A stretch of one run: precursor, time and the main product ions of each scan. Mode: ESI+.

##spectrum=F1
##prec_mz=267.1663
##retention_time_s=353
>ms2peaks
251.202: 8
249.223: 11
240.110: 11
235.134: 10
233.200: 8
217.130: 8
215.175: 7
211.113: 19
207.095: 10
205.192: 7
203.182: 13
192.097: 12
185.111: 8
156.053: 10
155.045: 27
141.121: 10
137.130: 9
98.983: 100
END

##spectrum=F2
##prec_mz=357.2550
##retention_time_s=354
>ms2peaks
339.192: 25
315.177: 29
315.120: 25
297.297: 43
296.295: 81
275.253: 36
275.199: 25
269.249: 44
245.114: 35
213.218: 28
189.018: 27
172.073: 27
166.062: 26
125.096: 25
109.101: 27
107.070: 100
91.049: 24
90.064: 29
END

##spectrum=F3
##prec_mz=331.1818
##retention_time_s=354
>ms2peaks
331.186: 79
328.151: 12
312.325: 15
308.173: 14
301.009: 13
291.135: 13
290.156: 11
289.155: 100
285.140: 12
255.015: 11
253.105: 11
233.091: 24
228.080: 14
215.170: 12
205.073: 11
158.096: 11
127.076: 13
111.083: 15
END

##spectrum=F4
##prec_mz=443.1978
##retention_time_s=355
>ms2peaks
441.398: 23
441.373: 22
389.213: 30
364.314: 31
364.254: 23
363.307: 96
363.251: 63
322.310: 23
232.123: 21
208.102: 22
195.123: 37
188.099: 19
182.094: 19
166.090: 19
142.936: 100
133.089: 23
107.068: 21
89.057: 51
END

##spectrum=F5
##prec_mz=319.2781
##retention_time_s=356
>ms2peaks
319.283: 29
317.206: 45
301.174: 26
277.104: 28
275.162: 41
249.159: 30
219.081: 25
211.157: 24
190.056: 30
152.096: 52
151.095: 100
134.091: 25
133.091: 27
127.152: 28
109.097: 25
99.115: 29
92.078: 27
89.056: 55
END

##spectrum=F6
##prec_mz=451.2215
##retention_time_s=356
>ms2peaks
449.278: 44
449.239: 39
449.230: 36
445.285: 38
421.161: 36
385.157: 49
375.211: 34
371.164: 100
356.194: 34
272.298: 34
195.116: 33
183.089: 42
183.032: 36
150.043: 35
146.108: 33
122.061: 33
106.071: 34
89.059: 34
END

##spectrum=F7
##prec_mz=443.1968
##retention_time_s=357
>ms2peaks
411.182: 4
389.213: 7
381.164: 6
365.314: 6
364.313: 24
364.249: 6
363.311: 100
363.247: 5
339.246: 6
323.244: 4
277.217: 6
275.202: 4
195.121: 16
177.112: 8
166.090: 6
142.938: 15
133.085: 18
89.059: 19
END

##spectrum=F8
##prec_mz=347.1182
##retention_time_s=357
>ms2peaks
345.245: 53
345.204: 48
339.166: 73
328.202: 66
327.167: 56
325.722: 61
310.677: 60
310.288: 60
307.270: 56
305.107: 62
299.147: 80
287.122: 52
285.206: 49
267.229: 100
233.098: 58
178.090: 56
127.152: 56
91.055: 54
END

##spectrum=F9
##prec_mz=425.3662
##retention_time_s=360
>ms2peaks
419.484: 3
419.175: 2
417.693: 2
353.028: 2
348.239: 2
324.313: 3
323.313: 25
322.310: 100
320.285: 2
277.220: 3
277.164: 2
267.202: 2
233.119: 2
211.122: 2
210.122: 2
140.108: 2
128.074: 2
125.025: 2
END

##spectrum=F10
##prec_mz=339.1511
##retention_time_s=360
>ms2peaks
337.102: 45
325.251: 28
313.226: 31
297.154: 37
296.290: 37
292.196: 26
273.116: 27
240.107: 30
232.217: 29
229.094: 25
214.831: 27
213.125: 29
209.056: 26
199.100: 34
167.148: 30
142.939: 100
141.126: 33
123.123: 27
END

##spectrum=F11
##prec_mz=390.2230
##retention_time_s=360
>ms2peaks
388.341: 88
387.721: 12
375.207: 14
369.160: 16
361.189: 13
359.217: 13
359.123: 12
349.246: 12
348.127: 14
347.177: 11
347.131: 13
311.261: 14
284.266: 28
283.265: 35
243.099: 12
133.104: 19
132.100: 100
114.091: 12
END

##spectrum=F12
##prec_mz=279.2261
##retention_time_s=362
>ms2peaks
279.230: 100
251.073: 50
214.195: 30
177.129: 31
167.082: 73
165.142: 39
156.892: 29
151.146: 27
151.108: 33
150.134: 28
138.132: 34
137.129: 54
136.116: 30
133.098: 28
123.118: 32
123.082: 32
95.086: 30
83.083: 32
END

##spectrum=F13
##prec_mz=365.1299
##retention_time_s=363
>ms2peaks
363.234: 43
363.215: 29
349.295: 17
349.203: 24
335.161: 17
324.201: 21
322.310: 100
296.157: 17
294.279: 22
263.164: 16
245.061: 20
241.074: 21
218.205: 19
204.996: 17
199.047: 22
166.059: 21
133.103: 18
109.101: 22
END

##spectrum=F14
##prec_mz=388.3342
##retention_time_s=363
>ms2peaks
375.729: 24
353.178: 27
349.179: 24
347.126: 65
341.351: 23
329.173: 25
284.265: 68
283.261: 100
279.232: 24
267.235: 42
247.090: 25
175.102: 27
150.108: 25
139.051: 27
133.100: 40
132.102: 72
129.056: 30
116.968: 32
END

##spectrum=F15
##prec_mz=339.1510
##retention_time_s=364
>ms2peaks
337.212: 37
337.091: 62
319.673: 31
311.183: 32
294.197: 31
280.244: 36
276.204: 34
255.110: 33
196.096: 42
191.142: 31
181.080: 31
175.102: 40
151.875: 31
142.937: 100
125.092: 31
124.123: 38
108.087: 35
90.973: 38
END

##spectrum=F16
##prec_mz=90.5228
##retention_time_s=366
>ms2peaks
88.120: 9
88.023: 57
87.907: 30
79.017: 100
END

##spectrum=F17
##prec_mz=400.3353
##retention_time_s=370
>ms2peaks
358.226: 21
341.262: 29
339.160: 18
299.184: 18
299.157: 20
297.297: 30
297.236: 20
296.295: 55
283.263: 100
263.151: 18
260.118: 19
239.232: 31
179.981: 19
151.092: 29
124.078: 22
85.099: 17
85.042: 18
85.027: 20
END

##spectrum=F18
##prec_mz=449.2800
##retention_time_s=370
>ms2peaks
447.270: 82
443.883: 70
425.239: 69
403.274: 81
389.194: 85
383.323: 88
365.133: 78
313.299: 79
289.163: 71
278.215: 74
278.016: 82
266.003: 90
206.131: 71
203.111: 100
157.064: 77
155.065: 69
150.133: 84
99.079: 84
END

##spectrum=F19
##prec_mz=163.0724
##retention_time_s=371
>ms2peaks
163.073: 100
144.960: 8
144.077: 13
141.147: 4
141.007: 14
135.103: 7
134.108: 8
125.988: 20
122.054: 9
105.034: 29
END

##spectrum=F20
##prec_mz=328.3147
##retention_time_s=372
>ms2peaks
326.706: 65
326.049: 76
294.217: 70
291.125: 69
289.153: 100
279.238: 92
269.252: 74
233.078: 65
229.018: 65
218.204: 82
217.159: 74
199.041: 74
199.021: 79
169.091: 73
133.079: 70
109.101: 69
97.098: 65
95.096: 80
END

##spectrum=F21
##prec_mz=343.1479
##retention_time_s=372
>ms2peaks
307.283: 4
294.158: 3
280.236: 3
243.051: 3
240.235: 4
213.182: 3
179.042: 3
165.081: 4
164.077: 24
163.075: 100
162.914: 3
155.072: 3
141.130: 4
106.033: 3
105.054: 4
105.031: 26
104.922: 4
91.053: 3
END

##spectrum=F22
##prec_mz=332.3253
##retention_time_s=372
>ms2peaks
332.329: 100
330.336: 6
326.242: 6
312.190: 6
290.156: 5
285.811: 4
279.214: 5
270.108: 7
240.263: 5
213.237: 4
212.234: 19
120.087: 9
119.086: 38
116.056: 4
114.022: 6
106.048: 6
95.088: 6
91.057: 7
END

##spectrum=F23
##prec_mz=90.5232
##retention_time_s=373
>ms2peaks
90.524: 54
88.681: 9
88.578: 7
88.022: 100
80.608: 7
79.769: 12
79.016: 50
END

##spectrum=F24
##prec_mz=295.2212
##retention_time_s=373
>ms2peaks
295.224: 14
279.171: 10
278.219: 25
277.213: 100
249.226: 14
193.123: 13
171.117: 12
163.140: 12
151.110: 23
150.128: 11
135.116: 16
133.098: 15
125.087: 10
117.081: 10
111.045: 11
109.105: 10
107.087: 18
97.067: 11
END

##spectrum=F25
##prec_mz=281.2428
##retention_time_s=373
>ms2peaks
266.265: 59
263.236: 100
246.227: 55
245.227: 52
225.184: 59
149.134: 49
139.111: 85
135.117: 47
126.131: 45
111.131: 51
111.117: 45
107.088: 52
105.064: 49
97.102: 83
95.084: 68
93.069: 89
83.086: 54
79.051: 47
END

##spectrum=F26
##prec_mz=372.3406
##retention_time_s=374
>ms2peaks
355.280: 2
351.145: 2
343.087: 2
342.185: 2
339.261: 2
320.163: 2
317.069: 3
285.267: 3
284.264: 26
283.264: 100
278.122: 2
264.017: 2
254.249: 2
225.186: 2
155.142: 2
141.166: 3
133.070: 2
107.069: 4
END

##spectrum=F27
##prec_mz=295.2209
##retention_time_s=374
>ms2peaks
295.220: 40
279.225: 23
278.211: 54
277.218: 100
251.230: 21
245.070: 23
219.202: 26
165.119: 21
161.131: 26
160.999: 22
151.111: 23
147.113: 25
145.099: 26
135.080: 23
121.101: 24
107.082: 30
97.098: 26
93.066: 22
END

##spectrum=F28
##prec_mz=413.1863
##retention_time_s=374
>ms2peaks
411.384: 69
397.384: 50
396.293: 53
394.208: 57
391.691: 50
373.193: 50
371.152: 69
369.157: 100
354.686: 54
292.145: 59
256.319: 52
205.107: 50
195.116: 56
167.146: 60
161.057: 61
151.091: 53
142.938: 90
136.920: 50
END

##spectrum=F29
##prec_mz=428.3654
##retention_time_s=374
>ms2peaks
420.271: 7
408.361: 6
407.195: 6
394.200: 6
359.722: 7
326.203: 7
323.310: 6
310.314: 8
310.283: 28
309.280: 100
303.236: 7
269.241: 8
184.106: 6
158.962: 6
138.916: 6
135.112: 7
106.077: 8
93.077: 7
END

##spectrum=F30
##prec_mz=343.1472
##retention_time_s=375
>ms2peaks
341.265: 3
325.327: 6
314.209: 3
311.200: 4
310.162: 4
293.225: 3
286.233: 4
282.129: 4
231.144: 3
197.134: 3
169.151: 3
164.080: 21
163.075: 100
162.848: 4
161.877: 4
137.093: 4
106.052: 4
105.033: 30
END

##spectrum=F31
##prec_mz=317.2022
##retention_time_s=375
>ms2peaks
315.198: 52
315.162: 95
311.119: 59
306.182: 97
299.178: 48
282.153: 47
272.203: 33
269.105: 90
259.006: 86
255.227: 48
255.205: 53
235.195: 100
221.184: 69
207.824: 60
204.970: 45
161.091: 64
145.085: 85
142.969: 71
END

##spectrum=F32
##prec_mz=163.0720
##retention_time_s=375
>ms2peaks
161.078: 23
125.988: 12
122.054: 5
105.032: 100
END

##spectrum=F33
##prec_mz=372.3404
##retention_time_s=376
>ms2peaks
372.345: 89
370.166: 9
354.335: 9
334.734: 9
326.063: 11
319.302: 9
315.225: 7
309.163: 7
285.265: 7
284.270: 29
283.263: 100
270.786: 9
262.122: 8
255.160: 8
149.133: 7
123.114: 7
107.068: 10
81.072: 10
END

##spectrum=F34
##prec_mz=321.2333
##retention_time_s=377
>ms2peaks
319.219: 100
311.147: 87
303.232: 74
303.146: 60
301.191: 62
283.203: 96
282.132: 84
281.294: 61
281.237: 66
279.138: 69
263.234: 83
257.062: 91
237.186: 61
198.121: 59
125.134: 84
121.099: 76
105.067: 66
99.077: 81
END

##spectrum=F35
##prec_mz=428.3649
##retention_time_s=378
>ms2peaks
426.357: 9
426.147: 6
413.226: 6
387.256: 7
386.224: 6
383.168: 6
359.266: 6
358.180: 6
323.314: 7
311.310: 9
311.281: 13
310.303: 31
310.285: 26
309.278: 100
299.178: 6
241.222: 7
105.075: 7
85.027: 10
END

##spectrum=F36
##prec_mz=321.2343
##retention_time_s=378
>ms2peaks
319.211: 72
313.666: 56
303.250: 54
303.188: 67
298.191: 85
291.054: 49
276.227: 70
263.234: 62
249.103: 85
245.233: 64
235.174: 100
189.160: 65
179.141: 64
171.067: 52
151.096: 62
125.149: 73
111.114: 62
95.052: 78
END

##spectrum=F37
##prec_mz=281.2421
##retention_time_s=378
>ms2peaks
268.133: 36
263.231: 72
245.227: 56
237.223: 42
219.202: 34
189.159: 34
179.154: 43
172.112: 35
167.141: 57
157.119: 34
155.141: 64
151.153: 45
150.138: 35
137.095: 60
123.083: 33
109.103: 36
97.099: 100
83.084: 34
END

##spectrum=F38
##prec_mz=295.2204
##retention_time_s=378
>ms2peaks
293.238: 35
279.225: 22
278.219: 35
277.213: 100
275.153: 23
238.113: 22
207.135: 24
205.087: 22
202.114: 22
169.128: 22
166.126: 22
158.961: 35
151.109: 44
147.123: 24
133.107: 24
119.086: 26
107.082: 25
95.050: 26
END

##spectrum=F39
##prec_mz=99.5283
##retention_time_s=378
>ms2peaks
98.010: 16
97.032: 100
93.052: 57
END

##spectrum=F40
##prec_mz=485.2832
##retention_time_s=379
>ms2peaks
485.289: 100
483.314: 10
462.285: 10
461.750: 10
408.342: 10
407.332: 14
390.720: 9
390.197: 10
361.268: 10
352.209: 16
332.176: 10
301.109: 10
284.149: 10
270.141: 10
268.124: 11
257.049: 11
177.059: 11
111.079: 10
END

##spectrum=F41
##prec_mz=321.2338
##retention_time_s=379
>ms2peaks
319.233: 100
304.239: 59
303.223: 57
303.139: 59
299.171: 70
287.200: 61
281.234: 39
271.094: 41
263.309: 67
263.238: 53
221.889: 48
193.153: 52
185.011: 55
179.149: 77
160.992: 56
125.138: 41
97.947: 83
91.049: 59
END

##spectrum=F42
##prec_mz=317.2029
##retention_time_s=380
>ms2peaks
315.156: 61
301.216: 65
293.075: 83
277.920: 44
254.236: 100
253.190: 81
248.149: 67
241.142: 40
221.077: 92
220.185: 64
219.011: 53
177.096: 60
150.061: 67
149.053: 76
143.996: 51
133.087: 83
120.955: 76
117.992: 56
END

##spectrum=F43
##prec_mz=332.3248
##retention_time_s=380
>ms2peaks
330.006: 8
319.142: 7
317.115: 8
291.186: 10
289.142: 7
261.146: 9
242.847: 8
241.272: 24
240.269: 100
181.951: 9
172.133: 7
163.901: 7
151.095: 24
141.161: 8
134.999: 8
133.094: 9
119.089: 10
91.054: 99
END

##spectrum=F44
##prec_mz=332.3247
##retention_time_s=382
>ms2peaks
319.754: 14
301.675: 11
289.152: 17
285.253: 12
279.138: 12
271.267: 21
263.125: 12
244.130: 11
241.270: 31
240.269: 100
222.099: 12
167.140: 11
151.094: 12
121.098: 12
95.081: 11
91.067: 11
91.053: 62
89.059: 19
END

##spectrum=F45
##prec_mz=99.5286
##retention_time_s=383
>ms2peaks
97.028: 81
91.007: 100
88.023: 68
END

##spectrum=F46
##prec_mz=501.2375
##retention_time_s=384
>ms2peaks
499.376: 23
499.322: 23
433.190: 19
423.362: 18
422.353: 36
421.352: 100
421.301: 26
421.281: 23
406.213: 16
397.284: 16
381.362: 16
379.162: 22
289.200: 18
239.146: 22
210.120: 19
195.121: 16
133.087: 29
89.056: 23
END

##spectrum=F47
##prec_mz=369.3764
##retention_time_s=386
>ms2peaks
326.333: 3
325.329: 24
324.964: 2
324.327: 100
109.101: 3
END

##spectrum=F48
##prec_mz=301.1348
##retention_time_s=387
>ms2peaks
301.137: 100
299.350: 35
299.222: 29
299.122: 27
291.173: 30
290.158: 35
285.240: 28
263.231: 34
247.237: 25
211.234: 41
199.036: 39
195.168: 23
186.098: 33
165.014: 26
149.135: 28
145.001: 29
143.102: 28
133.091: 34
END

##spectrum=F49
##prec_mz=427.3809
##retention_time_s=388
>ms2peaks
425.329: 3
425.275: 8
424.774: 6
401.181: 3
385.179: 7
326.324: 3
325.330: 28
324.385: 3
324.326: 100
321.136: 2
310.298: 4
309.273: 4
267.274: 3
248.098: 3
169.107: 3
169.052: 3
134.080: 3
85.099: 2
END

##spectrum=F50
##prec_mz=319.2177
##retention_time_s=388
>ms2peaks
317.200: 70
317.019: 27
306.178: 48
302.214: 57
301.216: 53
293.735: 100
273.096: 45
269.160: 71
242.280: 40
237.149: 47
209.041: 47
195.140: 13
177.026: 56
152.061: 87
END

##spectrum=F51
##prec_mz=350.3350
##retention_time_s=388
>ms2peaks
350.340: 100
348.342: 6
333.338: 10
333.332: 7
319.654: 7
304.196: 7
289.132: 8
279.218: 8
238.211: 7
228.098: 7
203.108: 7
189.083: 7
181.157: 8
161.134: 8
125.992: 7
114.092: 7
107.086: 8
95.046: 7
END

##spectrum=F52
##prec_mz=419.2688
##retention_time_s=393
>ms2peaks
417.721: 46
417.378: 100
416.721: 40
416.295: 44
413.259: 45
387.254: 44
381.211: 49
349.183: 66
345.237: 41
333.167: 56
322.211: 44
284.266: 43
251.168: 45
211.079: 43
200.073: 44
132.100: 71
123.114: 44
102.067: 57
END

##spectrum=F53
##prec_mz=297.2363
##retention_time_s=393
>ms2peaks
297.236: 46
280.236: 37
279.233: 100
261.225: 27
252.236: 40
251.237: 80
197.159: 37
189.119: 28
183.135: 54
181.160: 36
169.155: 28
154.125: 28
153.125: 43
149.133: 34
137.129: 37
111.079: 27
95.083: 28
75.045: 30
END

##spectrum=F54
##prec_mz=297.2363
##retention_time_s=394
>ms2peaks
280.222: 36
279.230: 100
251.241: 61
221.231: 25
219.111: 26
197.153: 25
183.137: 36
167.134: 25
155.142: 31
155.112: 26
154.132: 26
137.129: 27
137.096: 42
135.118: 72
121.099: 42
109.101: 27
97.061: 26
95.090: 57
END

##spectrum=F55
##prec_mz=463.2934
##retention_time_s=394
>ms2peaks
461.247: 72
460.792: 50
460.757: 81
438.212: 57
431.288: 100
413.850: 68
351.653: 50
342.097: 46
301.734: 53
292.193: 57
259.051: 46
257.196: 48
253.159: 54
231.063: 48
227.120: 92
183.137: 46
124.076: 54
117.097: 51
END

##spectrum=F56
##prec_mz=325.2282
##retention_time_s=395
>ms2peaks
323.252: 59
309.230: 85
306.238: 84
303.191: 55
302.111: 68
289.247: 58
283.120: 57
265.127: 59
258.110: 61
213.192: 76
206.200: 86
186.224: 100
186.221: 61
168.910: 78
166.098: 54
137.095: 59
131.053: 64
111.117: 62
END

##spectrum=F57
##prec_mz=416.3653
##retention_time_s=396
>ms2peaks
416.371: 100
396.825: 9
391.023: 9
380.234: 11
314.019: 9
313.198: 9
312.295: 14
311.295: 75
283.258: 11
253.181: 9
237.125: 9
210.111: 10
199.117: 9
150.131: 9
133.104: 11
132.124: 10
132.100: 59
105.070: 11
END

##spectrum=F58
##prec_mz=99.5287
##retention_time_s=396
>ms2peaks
97.006: 86
88.999: 59
88.023: 100
88.002: 91
79.017: 91
END

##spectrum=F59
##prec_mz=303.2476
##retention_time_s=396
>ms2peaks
301.141: 35
286.249: 49
285.245: 71
284.699: 44
273.209: 40
256.224: 38
253.130: 40
219.087: 35
213.212: 36
211.204: 100
203.088: 39
197.131: 36
173.135: 38
159.114: 44
131.087: 36
95.088: 51
85.116: 41
85.098: 40
END

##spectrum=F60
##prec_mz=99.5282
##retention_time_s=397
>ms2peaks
89.004: 100
88.027: 71
END

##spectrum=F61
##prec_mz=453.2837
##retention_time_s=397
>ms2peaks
451.290: 71
450.794: 100
429.204: 75
416.099: 71
400.226: 75
381.342: 79
367.208: 70
361.264: 69
351.324: 67
323.688: 65
309.223: 70
305.166: 72
279.115: 66
269.174: 72
243.157: 90
217.088: 77
183.062: 66
134.087: 67
END

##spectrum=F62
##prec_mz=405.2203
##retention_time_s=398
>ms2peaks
403.380: 6
403.182: 6
395.360: 5
375.709: 5
373.098: 5
365.232: 5
340.939: 5
336.324: 6
333.153: 5
327.271: 6
326.275: 27
325.332: 5
325.272: 100
287.136: 5
271.170: 5
252.858: 5
195.124: 5
135.117: 5
END

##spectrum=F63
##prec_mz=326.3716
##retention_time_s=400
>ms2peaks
319.389: 30
310.305: 33
299.087: 26
283.845: 25
263.242: 25
258.901: 23
249.132: 22
233.189: 31
205.196: 28
193.164: 23
186.222: 100
163.144: 24
135.117: 27
134.993: 28
125.099: 24
111.113: 26
90.055: 29
81.072: 29
END

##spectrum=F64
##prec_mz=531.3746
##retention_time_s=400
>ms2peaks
529.350: 71
499.780: 58
497.308: 67
485.319: 61
472.938: 81
397.176: 66
363.205: 70
362.239: 57
343.222: 66
329.213: 100
255.242: 59
234.193: 58
232.127: 58
219.141: 98
177.107: 59
168.849: 57
147.121: 56
89.057: 70
END

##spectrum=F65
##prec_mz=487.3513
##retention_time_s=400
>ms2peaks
485.355: 84
461.265: 43
453.291: 49
441.247: 43
429.237: 56
428.209: 56
427.214: 100
409.243: 44
385.272: 43
349.065: 56
251.203: 48
247.135: 47
240.065: 53
232.130: 46
226.946: 59
213.181: 47
124.081: 46
112.050: 45
END

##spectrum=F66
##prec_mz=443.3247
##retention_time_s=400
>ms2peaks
441.322: 82
441.278: 96
409.273: 59
375.236: 56
352.199: 63
351.706: 64
351.210: 65
343.274: 64
329.228: 65
326.251: 56
319.144: 64
311.286: 69
309.274: 100
273.243: 64
243.056: 63
217.090: 80
165.122: 59
91.048: 66
END

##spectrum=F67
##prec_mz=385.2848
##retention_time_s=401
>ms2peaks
383.364: 25
365.227: 22
353.695: 20
339.358: 20
338.340: 23
303.223: 20
223.125: 21
207.073: 22
187.028: 63
183.141: 19
174.082: 19
127.151: 20
112.118: 20
108.074: 23
107.070: 100
90.065: 44
89.059: 55
85.105: 22
END

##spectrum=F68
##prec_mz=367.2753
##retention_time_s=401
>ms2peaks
365.742: 33
365.397: 39
365.229: 21
365.135: 60
356.714: 29
325.332: 21
324.326: 100
309.273: 24
299.172: 21
275.108: 23
269.214: 31
239.033: 21
220.017: 24
219.135: 25
161.071: 23
159.112: 24
138.828: 27
107.076: 21
END

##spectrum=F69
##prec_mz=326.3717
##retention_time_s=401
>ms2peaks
311.254: 63
310.314: 49
309.270: 49
302.683: 68
299.258: 100
289.248: 70
282.279: 73
279.206: 51
266.179: 60
263.242: 56
191.186: 77
187.222: 52
165.898: 62
153.048: 55
112.116: 62
111.117: 57
90.979: 64
89.063: 67
END

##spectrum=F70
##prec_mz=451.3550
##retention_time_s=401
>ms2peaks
449.268: 44
443.323: 35
407.337: 52
403.331: 35
383.220: 35
382.211: 36
371.306: 35
370.304: 30
369.297: 41
354.088: 33
283.179: 69
257.248: 100
177.114: 34
146.116: 41
133.084: 61
113.136: 42
89.059: 55
85.103: 39
END

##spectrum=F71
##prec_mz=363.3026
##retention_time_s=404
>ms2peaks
361.778: 28
361.376: 45
354.236: 39
327.170: 25
323.256: 24
306.178: 26
292.080: 27
257.240: 31
246.108: 24
237.131: 28
226.951: 26
195.119: 100
177.114: 55
141.087: 26
133.088: 42
111.116: 27
91.076: 26
89.058: 96
END

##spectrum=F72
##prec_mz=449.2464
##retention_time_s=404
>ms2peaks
425.185: 3
388.240: 3
380.224: 2
371.305: 4
370.298: 14
369.297: 100
369.228: 2
315.904: 2
280.147: 3
257.215: 3
236.145: 2
201.113: 2
189.162: 2
177.107: 3
173.078: 3
153.089: 3
142.056: 2
89.058: 2
END

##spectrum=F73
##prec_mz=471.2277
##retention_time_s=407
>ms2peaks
465.312: 32
456.349: 27
427.209: 38
402.253: 33
392.345: 37
391.349: 100
391.291: 35
389.302: 31
380.983: 33
350.695: 29
292.201: 27
276.267: 27
254.144: 31
195.122: 40
151.099: 27
133.087: 85
89.061: 66
87.044: 31
END

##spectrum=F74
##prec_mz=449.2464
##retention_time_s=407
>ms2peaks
443.796: 5
442.799: 4
406.214: 5
402.249: 4
371.306: 4
370.304: 29
369.299: 100
351.206: 6
347.171: 6
311.320: 5
249.110: 5
236.137: 5
235.184: 4
234.035: 4
232.145: 5
206.121: 5
166.088: 5
163.113: 4
END

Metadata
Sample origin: Homo sapiens
Mass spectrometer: maXis
Study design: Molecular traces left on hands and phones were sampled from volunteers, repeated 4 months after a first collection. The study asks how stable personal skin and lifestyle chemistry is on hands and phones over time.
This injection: material: hand skin swab; extract: ethanol-water (1:1); method: maXis Impact, ESI positive; time: 4 months after first collection (Time2)
Study: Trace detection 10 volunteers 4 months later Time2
